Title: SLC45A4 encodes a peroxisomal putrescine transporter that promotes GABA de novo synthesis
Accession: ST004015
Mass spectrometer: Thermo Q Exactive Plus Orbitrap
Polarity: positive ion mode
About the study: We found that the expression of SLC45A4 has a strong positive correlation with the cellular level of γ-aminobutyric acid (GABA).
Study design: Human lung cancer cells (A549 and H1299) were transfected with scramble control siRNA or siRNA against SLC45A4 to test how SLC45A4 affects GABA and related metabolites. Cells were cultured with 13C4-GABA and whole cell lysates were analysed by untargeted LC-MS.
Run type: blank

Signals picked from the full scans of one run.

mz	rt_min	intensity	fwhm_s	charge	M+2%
420.970	9.27	3.4e5	46	1	-
502.973	9.27	1.1e5	38	1	-
203.223	9.28	1.1e5	43	-	-
129.102	9.31	2.2e5	259	-	-
158.165	9.33	1.0e5	163	-	-
284.869	9.58	1.0e5	18	-	-
262.888	9.60	1.3e5	18	-	-
274.959	9.60	5.7e4	18	-	-
257.932	9.62	3.6e5	18	-	-
260.001	9.70	7.2e4	74	-	-
259.951	9.71	1.4e5	80	-	-
240.906	9.71	6.1e4	74	-	-
142.938	9.71	2.3e5	69	-	-
281.933	9.71	9.2e4	77	-	-
218.974	9.72	9.9e4	76	-	-
162.907	9.91	1.6e5	179	-	-
320.895	10.00	9.9e4	233	-	-
436.341	10.00	9.7e4	92	1	-
338.341	10.12	5.5e4	95	-	-
449.336	10.92	6.0e4	233	-	-
265.955	11.01	7.6e4	233	-	-
444.379	11.08	1.3e5	172	-	-
419.274	11.19	3.4e5	162	-	-
420.278	11.42	7.5e4	160	-	-
261.109	12.13	1.2e5	362	-	-
401.206	12.16	1.1e5	178	-	-
286.942	12.38	1.3e5	321	-	-
302.973	12.43	3.1e5	340	-	-
378.959	12.52	8.0e4	179	-	-
215.125	12.52	5.4e4	128	-	-
262.981	12.57	1.4e6	418	-	-
263.984	12.66	1.0e5	348	-	-
460.962	12.84	6.2e4	171	-	-
260.044	12.87	5.6e4	41	-	-
198.989	12.88	1.8e5	456	-	-
502.973	12.90	1.4e5	127	-	-
278.955	12.96	9.2e4	352	-	-
86.097	13.02	6.0e4	518	-	-
344.984	13.03	4.4e5	292	-	-
203.223	13.03	1.1e5	51	-	-
257.932	13.20	5.8e4	11	-	-
246.923	13.29	8.8e4	27	-	-
218.974	13.30	5.3e4	22	-	-
164.920	13.31	2.9e5	28	-	-
142.938	13.31	2.8e5	26	-	-
259.951	13.31	9.4e4	26	-	-
322.909	13.32	1.2e5	33	-	-
240.906	13.33	5.5e4	26	-	-
436.341	13.77	6.7e4	126	-	-
383.203	14.23	1.6e5	367	-	-
107.967	14.94	7.3e4	142	-	-
368.945	15.26	7.0e4	134	-	-
384.976	15.38	5.9e4	169	-	-
392.906	15.40	5.2e4	47	-	-
426.987	15.53	2.4e5	274	-	-
158.996	15.62	8.0e4	24	-	-
184.045	15.62	7.7e4	24	-	-
201.026	15.62	7.7e4	25	-	-
177.007	15.62	5.8e4	24	-	-
260.044	15.66	5.6e4	18	-	-
203.223	15.68	1.1e5	23	-	-
90.092	15.71	1.1e5	631	-	-
139.050	15.72	9.3e4	167	-	-
252.144	15.76	5.6e4	151	-	-
234.170	15.77	6.5e4	154	-	-
146.081	15.77	5.6e4	344	-	-
300.937	15.78	8.2e4	99	-	-
259.960	15.78	5.7e4	90	-	-
104.071	15.80	1.0e5	175	-	-
136.062	15.80	1.0e5	376	-	-
206.138	15.80	8.2e4	163	-	-
164.930	15.84	3.4e5	142	-	-
132.065	15.84	6.1e4	319	-	-
134.081	15.88	9.0e4	167	-	-
122.081	15.89	6.2e5	158	-	-
116.071	15.89	9.6e4	162	-	-
175.119	15.89	7.1e4	110	-	-
205.068	15.90	6.1e4	125	-	-
186.912	15.96	1.0e5	153	-	-
142.948	15.99	3.6e5	114	-	-
272.200	15.99	8.2e4	238	-	-
242.907	16.05	5.5e4	113	-	-
220.925	16.17	9.5e4	107	-	-
147.113	16.39	6.9e4	352	-	-
189.073	17.01	9.1e4	140	-	-
84.045	17.10	8.1e4	329	-	-
152.128	17.10	7.4e4	152	-	-
330.263	17.23	6.5e4	158	-	-
150.112	17.40	7.6e4	708	-	-
292.959	17.64	5.9e4	68	-	-
186.995	17.73	3.2e5	321	-	-
210.956	17.74	1.4e5	206	-	-
268.915	17.83	5.5e4	154	-	-
327.007	17.85	1.6e5	145	-	-
247.226	17.86	1.1e5	115	-	-
287.220	17.86	6.0e4	187	-	-
436.341	17.86	1.3e5	82	1	-
250.949	17.88	2.4e5	87	-	-
338.341	17.88	2.0e5	14	1	-
324.216	17.88	1.1e5	167	-	-
199.169	17.88	6.7e4	165	-	-
292.284	17.88	5.8e4	126	-	-
264.253	17.88	1.3e5	150	1	-
396.394	17.88	5.8e4	12	-	-
304.248	17.90	1.3e5	153	-	-
256.154	17.90	9.1e4	267	-	-
284.185	17.94	2.3e5	102	1	-
211.096	17.94	1.0e5	155	-	-
230.247	17.95	2.4e5	19	-	-
182.117	17.95	8.4e4	228	-	-
226.987	17.99	1.9e5	166	-	-
296.918	18.03	1.4e5	117	-	-
226.904	18.05	6.4e4	174	-	-
237.196	18.09	6.1e4	38	-	-
122.096	18.11	7.5e4	39	-	-
318.900	18.14	1.4e5	105	-	-
304.299	18.16	6.5e4	16	-	-
156.138	18.17	1.3e5	211	-	-
758.220	18.21	6.0e4	17	1	54
316.920	18.22	1.0e5	80	-	-
340.881	18.23	6.3e4	189	-	-
312.362	18.27	5.4e4	23	-	-
380.900	18.28	7.3e4	79	-	-
274.910	18.32	1.7e5	202	-	-
115.123	18.45	6.6e5	50	-	-
202.180	18.53	1.5e5	140	-	-
72.081	18.55	6.9e4	49	-	-
157.133	18.57	1.0e5	46	-	-
113.107	18.58	2.9e5	57	-	-
139.123	18.59	1.4e5	54	-	-
112.095	18.59	5.2e4	45	-	-
111.092	18.61	7.5e5	49	-	-
431.383	18.65	1.3e5	78	-	-
74.097	18.67	8.7e5	226	-	-
407.282	18.73	2.2e5	74	-	-
389.214	18.75	5.6e4	99	-	-
322.185	18.77	2.1e5	106	1	-
416.373	18.78	8.0e4	99	-	-
406.279	18.79	9.8e5	82	-	-
388.211	18.79	2.1e5	110	-	-
158.190	18.81	6.4e4	39	-	-
238.201	18.99	1.9e5	126	1	-
336.310	19.04	6.1e4	110	-	-
226.180	19.13	1.7e5	207	1	-
193.002	19.13	5.6e4	143	-	-
296.242	19.13	5.3e4	135	-	-
196.154	19.26	1.6e5	135	-	-
208.934	19.27	5.6e4	116	-	-
288.289	19.36	1.4e5	201	-	-
230.916	19.40	5.8e4	150	-	-
130.159	19.43	8.0e5	61	1	-
219.174	19.46	9.7e4	161	-	-
144.174	19.48	1.1e5	94	-	-
240.180	19.69	1.3e5	199	-	-
184.889	19.84	1.2e5	217	-	-
124.076	19.88	5.7e4	185	-	-
224.881	19.88	7.4e4	187	-	-
81.045	20.20	9.7e4	226	-	-
247.884	20.25	7.2e4	164	-	-
116.107	20.43	1.6e5	203	-	-
102.128	20.54	5.5e5	65	-	-
298.908	20.82	5.7e4	176	-	-
181.033	20.84	1.0e5	63	-	-
192.944	20.89	8.4e4	171	-	-
133.076	20.92	7.2e4	36	-	-
88.112	21.10	7.0e5	42	1	-
128.143	21.45	6.7e4	20	-	-
73.077	21.46	1.0e5	23	-	-
